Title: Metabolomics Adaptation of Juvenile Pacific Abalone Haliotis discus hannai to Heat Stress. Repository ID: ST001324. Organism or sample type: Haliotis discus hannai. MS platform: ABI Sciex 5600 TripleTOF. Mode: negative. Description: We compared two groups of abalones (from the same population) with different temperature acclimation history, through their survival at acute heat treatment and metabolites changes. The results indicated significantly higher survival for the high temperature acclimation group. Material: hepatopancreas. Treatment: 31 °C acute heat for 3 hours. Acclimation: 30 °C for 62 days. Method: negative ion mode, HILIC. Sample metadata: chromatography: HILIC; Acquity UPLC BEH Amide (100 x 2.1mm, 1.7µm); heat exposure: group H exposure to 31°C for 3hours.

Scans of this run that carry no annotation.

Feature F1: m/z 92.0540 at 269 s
masses = np.array([41.0038, 59.0125])
heights = np.array([43, 100])

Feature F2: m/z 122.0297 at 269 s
masses = np.array([41.0200, 59.0168, 61.0178, 78.0400, 79.9560, 90.0098, 92.0208, 93.0278])
heights = np.array([86, 86, 86, 100, 86, 100, 86, 100])

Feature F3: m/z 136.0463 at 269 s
masses = np.array([66.0347, 76.0210, 79.9522, 81.9932, 90.0058, 92.0221])
heights = np.array([100, 50, 50, 43, 43, 50])

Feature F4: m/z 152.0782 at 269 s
masses = np.array([59.0147, 69.0045, 77.0377, 78.0437, 79.9560, 80.9632, 106.9696, 122.0366])
heights = np.array([67, 29, 29, 29, 100, 67, 29, 29])

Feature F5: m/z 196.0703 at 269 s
masses = np.array([59.0147])
heights = np.array([100])

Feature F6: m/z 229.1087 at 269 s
masses = np.array([41.9987, 58.0342, 59.0093, 60.9925, 66.0324, 68.0147, 125.0654, 156.0523, 167.1480, 211.1387])
heights = np.array([29, 29, 29, 29, 29, 29, 33, 33, 67, 100])

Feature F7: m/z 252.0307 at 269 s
masses = np.array([59.0125, 80.9695, 110.0554, 134.0324, 149.0251, 162.0262, 166.0090, 178.9762, 206.0162, 234.0410])
heights = np.array([29, 29, 33, 33, 33, 100, 33, 33, 100, 33])

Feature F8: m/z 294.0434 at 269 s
masses = np.array([59.0147, 59.8913, 61.9865, 65.0382, 72.9970, 92.0450, 124.0084, 136.0411, 222.1544, 237.0908])
heights = np.array([100, 29, 29, 29, 67, 33, 33, 67, 33, 33])

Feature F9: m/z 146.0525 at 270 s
masses = np.array([41.9987, 54.0333, 57.0386, 58.0289, 61.9876, 63.9907, 65.9982, 74.0260, 84.0070])
heights = np.array([50, 43, 50, 43, 50, 43, 43, 50, 100])

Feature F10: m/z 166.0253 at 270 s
masses = np.array([66.0073, 74.0212, 78.0412, 79.0301, 79.9598, 80.9606, 91.0339, 92.0235, 95.0460, 119.0236])
heights = np.array([43, 43, 100, 43, 100, 100, 43, 50, 43, 43])

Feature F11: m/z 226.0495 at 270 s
masses = np.array([59.0147, 61.9887, 70.9797, 79.9572, 80.9644, 89.0232, 124.0052, 136.0099, 166.0144, 208.1538])
heights = np.array([50, 21, 21, 75, 75, 25, 50, 50, 100, 25])

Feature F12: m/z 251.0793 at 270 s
masses = np.array([78.9227, 79.9535, 80.9151, 82.0644, 84.9940, 136.0001, 144.0427, 146.0568, 166.0144, 233.0596])
heights = np.array([29, 33, 29, 29, 33, 33, 100, 33, 33, 33])

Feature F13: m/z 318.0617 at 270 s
masses = np.array([53.0032, 61.9898, 73.0307, 92.0437, 110.0584, 126.0196, 128.0342, 154.0504, 186.1207, 226.0083])
heights = np.array([33, 67, 33, 33, 33, 33, 67, 100, 33, 67])

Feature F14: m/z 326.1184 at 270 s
masses = np.array([46.9931, 61.9921, 102.0169, 124.0052, 142.0527, 144.0714, 146.0483, 155.0550, 225.0564, 282.0900])
heights = np.array([13, 15, 15, 100, 15, 15, 30, 15, 30, 30])

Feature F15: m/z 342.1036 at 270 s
masses = np.array([71.0128, 77.0081, 79.9572, 101.0003, 103.0000, 120.9972, 123.9990, 130.0857, 150.0373, 282.0640])
heights = np.array([43, 100, 50, 50, 50, 50, 50, 100, 100, 50])

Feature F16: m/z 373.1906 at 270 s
masses = np.array([59.0125, 85.0134, 91.0259, 110.0599, 113.0357, 116.0724, 124.0052, 128.0453, 136.0427, 151.9991])
heights = np.array([100, 33, 33, 33, 33, 33, 67, 67, 67, 67])

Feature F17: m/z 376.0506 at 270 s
masses = np.array([59.0114, 60.0197, 110.9980, 122.9745, 155.0007, 187.0728, 188.0428, 218.0037, 236.0468, 275.0489])
heights = np.array([50, 43, 100, 50, 50, 50, 50, 50, 50, 50])

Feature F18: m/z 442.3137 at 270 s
masses = np.array([61.9821, 74.0236, 89.0219, 141.0662, 143.0745, 221.0603, 278.0262, 339.1873, 368.1518, 424.2831])
heights = np.array([43, 43, 43, 50, 100, 100, 50, 50, 100, 100])

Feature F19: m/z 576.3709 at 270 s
masses = np.array([79.9572, 122.9761, 124.0068, 442.2926])
heights = np.array([11, 8, 100, 5])

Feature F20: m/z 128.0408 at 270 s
masses = np.array([42.0060, 43.0203, 53.0410, 56.0169, 59.0147, 86.0192])
heights = np.array([100, 86, 86, 86, 86, 100])

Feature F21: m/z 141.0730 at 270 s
masses = np.array([59.0147, 79.9572])
heights = np.array([100, 6])

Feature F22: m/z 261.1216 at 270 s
masses = np.array([59.0147, 61.9876, 79.9572, 80.9138, 94.9803, 103.0343, 113.0416, 124.0068, 128.0358, 153.0561])
heights = np.array([67, 33, 33, 33, 33, 33, 33, 67, 100, 33])

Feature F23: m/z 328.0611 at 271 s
masses = np.array([43.0009, 58.0267, 61.9898, 64.9679, 84.0508, 113.0252, 114.0584, 124.0068, 134.0438, 284.1566])
heights = np.array([43, 43, 100, 43, 43, 50, 50, 50, 100, 50])

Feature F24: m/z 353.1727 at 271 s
masses = np.array([59.0147, 61.9876, 78.9601, 79.9610, 122.9730, 129.1082, 135.0447, 156.0470, 173.0938, 191.0552])
heights = np.array([27, 11, 11, 11, 13, 13, 13, 13, 100, 13])

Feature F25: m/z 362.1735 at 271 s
masses = np.array([41.9978, 59.0104, 61.9854, 96.0213, 123.0618, 123.9990, 139.0290, 141.0679, 173.0883, 274.0872])
heights = np.array([8, 10, 10, 10, 20, 10, 10, 100, 20, 20])

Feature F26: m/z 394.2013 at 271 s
masses = np.array([74.0212, 129.1034, 173.0920, 206.0122, 252.0266, 294.0196])
heights = np.array([5, 7, 100, 5, 5, 5])

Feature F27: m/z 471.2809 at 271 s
masses = np.array([61.9943, 65.0155, 89.0325, 122.9777, 139.0273, 171.0605, 173.0920, 201.0921, 216.9882, 427.2262])
heights = np.array([43, 43, 43, 50, 50, 50, 100, 50, 50, 50])

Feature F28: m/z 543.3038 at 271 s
masses = np.array([59.0125, 173.0938, 182.0386, 184.0711, 315.1428, 346.0230, 411.2260, 468.2419, 471.2450, 525.2379])
heights = np.array([43, 50, 50, 50, 50, 100, 100, 100, 50, 50])

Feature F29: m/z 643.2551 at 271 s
masses = np.array([61.9876, 78.9601, 124.0146, 129.0156, 137.9953, 139.0257, 140.9093, 164.0628, 191.1096, 479.1024])
heights = np.array([17, 20, 17, 17, 100, 17, 17, 17, 17, 20])

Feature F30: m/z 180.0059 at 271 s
masses = np.array([44.9985, 45.9928, 59.0125, 59.9838, 71.0152, 72.0098, 78.9601, 79.9623, 80.9695, 92.0504])
heights = np.array([43, 43, 100, 43, 43, 50, 43, 100, 50, 100])
